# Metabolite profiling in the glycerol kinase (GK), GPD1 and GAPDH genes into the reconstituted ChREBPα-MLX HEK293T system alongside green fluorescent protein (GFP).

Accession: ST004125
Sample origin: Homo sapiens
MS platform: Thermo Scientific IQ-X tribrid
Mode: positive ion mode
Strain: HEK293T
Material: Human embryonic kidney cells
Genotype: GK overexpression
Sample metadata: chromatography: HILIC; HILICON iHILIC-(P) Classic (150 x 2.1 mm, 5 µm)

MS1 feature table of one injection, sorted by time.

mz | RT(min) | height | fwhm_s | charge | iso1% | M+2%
205.144 | 2.06 | 8.5e4 | 9 | - | - | -
175.097 | 2.06 | 4.2e4 | 17 | - | - | -
282.279 | 2.09 | 5.8e5 | 7 | 1 | 17 | -
508.340 | 2.09 | 4.1e5 | 7 | 1 | 30 | -
296.171 | 2.09 | 2.0e5 | 6 | - | - | -
165.113 | 2.09 | 1.5e5 | 11 | - | - | -
223.108 | 2.09 | 1.2e5 | 11 | - | - | -
117.102 | 2.09 | 6.5e4 | 20 | - | - | -
187.133 | 2.09 | 6.3e4 | 13 | - | - | -
128.107 | 2.09 | 5.0e4 | 12 | - | - | -
114.091 | 2.11 | 5.9e5 | 6 | - | - | -
150.055 | 2.11 | 4.2e5 | 8 | - | - | -
124.076 | 2.11 | 3.8e5 | 11 | - | - | -
174.113 | 2.11 | 3.7e5 | 15 | - | - | -
182.081 | 2.11 | 3.3e5 | 6 | - | - | -
298.274 | 2.11 | 3.1e5 | 8 | - | - | -
532.281 | 2.11 | 2.9e5 | 8 | - | - | -
516.307 | 2.11 | 2.4e5 | 6 | - | - | -
370.296 | 2.11 | 1.7e5 | 6 | - | - | -
250.165 | 2.11 | 1.4e5 | 6 | - | - | -
131.016 | 2.11 | 1.3e5 | 8 | - | - | -
250.129 | 2.11 | 1.2e5 | 9 | - | - | -
102.037 | 2.11 | 1.1e5 | 8 | - | - | -
345.214 | 2.11 | 6.9e4 | 12 | - | - | -
298.186 | 2.11 | 6.4e4 | 6 | - | - | -
256.156 | 2.11 | 4.6e4 | 7 | - | - | -
233.150 | 2.14 | 4.3e5 | 8 | 1 | 10 | -
83.060 | 2.14 | 3.6e5 | 77 | - | - | -
252.090 | 2.14 | 2.7e5 | 6 | - | - | -
172.097 | 2.14 | 2.5e5 | 8 | - | - | -
205.064 | 2.14 | 2.3e5 | 6 | - | - | -
229.118 | 2.14 | 1.9e5 | 8 | - | - | -
184.097 | 2.14 | 1.7e5 | 9 | - | - | -
206.048 | 2.14 | 1.5e5 | 11 | - | - | -
281.150 | 2.14 | 1.4e5 | 12 | - | - | -
162.076 | 2.14 | 1.4e5 | 6 | - | - | -
235.076 | 2.14 | 9.0e4 | 8 | - | - | -
273.091 | 2.14 | 6.8e4 | 8 | - | - | -
98.060 | 2.14 | 6.3e4 | 18 | - | - | -
130.032 | 2.14 | 5.6e4 | 11 | - | - | -
285.091 | 2.16 | 6.1e5 | 5 | - | - | -
277.119 | 2.16 | 4.0e5 | 6 | - | - | -
162.058 | 2.16 | 3.6e5 | 5 | - | - | -
491.362 | 2.16 | 3.2e5 | 6 | - | - | -
490.290 | 2.16 | 1.5e5 | 6 | - | - | -
217.064 | 2.16 | 1.4e5 | 8 | - | - | -
247.111 | 2.16 | 1.3e5 | 8 | - | - | -
216.123 | 2.16 | 1.2e5 | 9 | - | - | -
272.259 | 2.16 | 1.0e5 | 5 | - | - | -
208.097 | 2.16 | 1.0e5 | 9 | - | - | -
240.123 | 2.16 | 6.9e4 | 24 | - | - | -
173.129 | 2.16 | 4.5e4 | 9 | - | - | -
171.077 | 2.16 | 4.3e4 | 9 | - | - | -
227.139 | 2.16 | 3.7e4 | 14 | - | - | -
134.081 | 2.19 | 6.5e5 | 12 | 1 | 6 | -
116.071 | 2.19 | 6.5e5 | 67 | 1 | 8 | -
190.108 | 2.19 | 5.2e5 | 65 | 1 | 10 | -
170.118 | 2.19 | 5.0e5 | 6 | - | - | -
286.176 | 2.19 | 4.3e5 | 8 | - | - | -
296.136 | 2.19 | 3.3e5 | 6 | - | - | -
176.092 | 2.19 | 3.1e5 | 6 | - | - | -
188.128 | 2.19 | 2.3e5 | 6 | - | - | -
235.118 | 2.19 | 2.2e5 | 9 | - | - | -
291.084 | 2.19 | 2.1e5 | 5 | - | - | -
275.110 | 2.19 | 2.0e5 | 5 | - | - | -
318.166 | 2.19 | 1.2e5 | 6 | - | - | -
89.061 | 2.19 | 7.1e4 | 11 | - | - | -
214.108 | 2.19 | 6.0e4 | 21 | - | - | -
174.059 | 2.19 | 4.2e4 | 8 | - | - | -
221.096 | 2.19 | 3.8e4 | 9 | - | - | -
189.124 | 2.21 | 6.1e5 | 6 | - | - | -
233.113 | 2.21 | 4.8e5 | 5 | - | - | -
163.097 | 2.21 | 4.6e5 | 5 | - | - | -
160.043 | 2.21 | 4.5e5 | 8 | - | - | -
316.187 | 2.21 | 4.2e5 | 6 | - | - | -
219.134 | 2.21 | 3.8e5 | 8 | - | - | -
191.092 | 2.21 | 3.4e5 | 6 | - | - | -
357.214 | 2.21 | 2.7e5 | 6 | - | - | -
226.180 | 2.21 | 2.2e5 | 6 | - | - | -
312.192 | 2.21 | 2.0e5 | 9 | - | - | -
366.214 | 2.21 | 2.0e5 | 8 | - | - | -
300.156 | 2.21 | 1.9e5 | 8 | - | - | -
100.022 | 2.21 | 1.9e5 | 5 | - | - | -
344.165 | 2.21 | 1.6e5 | 9 | - | - | -
159.082 | 2.21 | 1.6e5 | 9 | - | - | -
397.209 | 2.21 | 1.5e5 | 5 | - | - | -
330.166 | 2.21 | 1.4e5 | 6 | - | - | -
87.044 | 2.21 | 1.4e5 | 6 | - | - | -
294.145 | 2.21 | 9.2e4 | 6 | - | - | -
380.257 | 2.21 | 8.4e4 | 5 | - | - | -
143.082 | 2.21 | 7.7e4 | 9 | - | - | -
127.087 | 2.21 | 5.8e4 | 19 | - | - | -
251.056 | 2.21 | 5.7e4 | 5 | - | - | -
195.977 | 2.21 | 5.4e4 | 6 | - | - | -
617.366 | 2.21 | 5.4e4 | 6 | - | - | -
218.139 | 2.21 | 5.2e4 | 6 | - | - | -
144.102 | 2.21 | 5.1e4 | 8 | - | - | -
268.155 | 2.21 | 4.7e4 | 9 | - | - | -
155.154 | 2.21 | 3.7e4 | 43 | - | - | -
460.357 | 2.24 | 4.6e5 | 6 | - | - | -
203.103 | 2.24 | 3.4e5 | 5 | - | - | -
242.114 | 2.24 | 3.3e5 | 5 | - | - | -
288.217 | 2.24 | 3.0e5 | 5 | - | - | -
170.081 | 2.24 | 2.7e5 | 6 | - | - | -
241.059 | 2.24 | 1.8e5 | 5 | - | - | -
260.161 | 2.24 | 1.7e5 | 8 | - | - | -
185.092 | 2.24 | 1.7e5 | 6 | - | - | -
154.086 | 2.24 | 1.6e5 | 14 | - | - | -
114.055 | 2.24 | 1.5e5 | 5 | - | - | -
343.198 | 2.24 | 1.4e5 | 6 | - | - | -
427.219 | 2.24 | 1.1e5 | 5 | - | - | -
156.102 | 2.24 | 1.1e5 | 8 | - | - | -
286.140 | 2.24 | 1.0e5 | 6 | - | - | -
225.085 | 2.24 | 1.0e5 | 5 | - | - | -
272.161 | 2.24 | 7.5e4 | 9 | - | - | -
230.104 | 2.24 | 5.1e4 | 23 | - | - | -
238.108 | 2.24 | 5.1e4 | 12 | - | - | -
247.167 | 2.26 | 4.4e5 | 11 | 1 | 14 | -
194.085 | 2.26 | 1.7e5 | 36 | - | - | -
226.083 | 2.26 | 1.7e5 | 9 | 1 | 21 | -
360.275 | 2.26 | 1.1e5 | 6 | - | - | -
436.230 | 2.26 | 9.1e4 | 11 | - | - | -
250.082 | 2.26 | 8.7e4 | 35 | - | - | -
323.107 | 2.26 | 8.7e4 | 5 | - | - | -
193.064 | 2.26 | 8.2e4 | 11 | - | - | -
359.328 | 2.26 | 5.5e4 | 6 | - | - | -
245.100 | 2.26 | 3.6e4 | 6 | - | - | -
125.071 | 2.29 | 3.9e5 | 11 | - | - | -
102.128 | 2.29 | 3.4e5 | 60 | - | - | -
156.077 | 2.29 | 6.0e4 | 25 | - | - | -
298.347 | 2.29 | 5.5e4 | 11 | - | - | -
99.055 | 2.37 | 2.4e5 | 39 | - | - | -
250.988 | 2.37 | 9.9e4 | 34 | - | - | -
187.108 | 2.37 | 9.2e4 | 22 | - | - | -
132.077 | 2.37 | 5.5e4 | 40 | - | - | -
136.062 | 2.39 | 4.5e5 | 33 | - | - | -
120.066 | 2.39 | 2.4e5 | 17 | - | - | -
176.128 | 2.39 | 5.0e4 | 22 | - | - | -
509.185 | 2.47 | 7.7e4 | 22 | 1 | 21 | -
123.059 | 2.50 | 3.3e5 | 9 | 1 | 16 | 18
124.052 | 2.50 | 1.7e5 | 13 | - | - | -
123.062 | 2.50 | 8.7e4 | 9 | - | - | -
271.088 | 2.50 | 5.8e4 | 14 | - | - | -
286.176 | 2.52 | 1.5e5 | 36 | 1 | 15 | -
80.050 | 2.52 | 7.0e4 | 13 | - | - | -
123.058 | 2.55 | 4.2e5 | 9 | 1 | 12 | 14
123.061 | 2.55 | 2.1e5 | 13 | - | - | -
123.051 | 2.55 | 1.5e5 | 9 | - | - | -
298.113 | 2.55 | 7.5e4 | 16 | - | - | -
96.044 | 2.55 | 6.1e4 | 22 | - | - | -
233.113 | 2.58 | 1.4e5 | 22 | - | - | -
74.525 | 2.58 | 4.5e4 | 20 | - | - | -
161.092 | 2.60 | 5.9e5 | 16 | 1 | 7 | -
150.058 | 2.60 | 9.1e4 | 13 | - | - | -
402.071 | 2.60 | 7.4e4 | 28 | - | - | -
298.082 | 2.60 | 6.9e4 | 19 | - | - | -
271.061 | 2.60 | 6.2e4 | 13 | - | - | -
74.524 | 2.60 | 5.1e4 | 22 | - | - | -
298.077 | 2.63 | 6.6e4 | 20 | - | - | -
197.104 | 2.66 | 1.3e5 | 14 | - | - | -
167.082 | 2.66 | 1.2e5 | 48 | - | - | -
186.076 | 2.66 | 6.7e4 | 17 | - | - | -
168.057 | 2.66 | 4.0e4 | 11 | - | - | -
102.055 | 2.68 | 1.0e5 | 12 | - | - | -
147.077 | 2.71 | 5.4e5 | 11 | 1 | 6 | -
130.050 | 2.71 | 5.1e4 | 19 | - | - | -
160.043 | 2.73 | 5.7e5 | 14 | - | - | -
226.129 | 2.73 | 2.4e5 | 14 | - | - | -
316.187 | 2.73 | 2.3e5 | 11 | - | - | -
250.051 | 2.73 | 2.2e5 | 112 | - | - | -
163.097 | 2.73 | 1.9e5 | 16 | - | - | -
191.092 | 2.73 | 1.9e5 | 14 | - | - | -
88.112 | 2.73 | 1.7e5 | 125 | - | - | -
204.087 | 2.73 | 1.4e5 | 14 | - | - | -
166.098 | 2.73 | 1.4e5 | 56 | - | - | -
171.095 | 2.73 | 1.2e5 | 12 | - | - | -
300.156 | 2.73 | 1.2e5 | 11 | - | - | -
110.071 | 2.73 | 9.5e4 | 12 | - | - | -
330.166 | 2.73 | 6.8e4 | 9 | - | - | -
247.058 | 2.73 | 6.7e4 | 11 | - | - | -
277.101 | 2.73 | 6.6e4 | 53 | - | - | -
344.164 | 2.73 | 6.6e4 | 14 | - | - | -
126.055 | 2.73 | 5.5e4 | 12 | - | - | -
111.055 | 2.73 | 5.4e4 | 121 | - | - | -
397.209 | 2.73 | 5.2e4 | 12 | - | - | -
216.123 | 2.73 | 5.1e4 | 12 | - | - | -
87.055 | 2.73 | 4.5e4 | 11 | - | - | -
313.176 | 2.73 | 4.4e4 | 48 | - | - | -
193.002 | 2.73 | 4.3e4 | 78 | - | - | -
221.096 | 2.73 | 3.9e4 | 8 | - | - | -
288.085 | 2.73 | 3.9e4 | 11 | - | - | -
256.118 | 2.73 | 3.7e4 | 9 | - | - | -
570.458 | 2.73 | 3.6e4 | 43 | - | - | -
189.124 | 2.76 | 6.2e5 | 17 | 1 | 8 | -
178.053 | 2.76 | 6.1e5 | 17 | - | - | -
134.027 | 2.76 | 5.8e5 | 26 | - | - | -
199.181 | 2.76 | 5.4e5 | 209 | - | - | -
102.128 | 2.76 | 4.1e5 | 28 | 1 | 10 | -
203.103 | 2.76 | 3.4e5 | 11 | - | - | -
188.092 | 2.76 | 3.0e5 | 14 | - | - | -
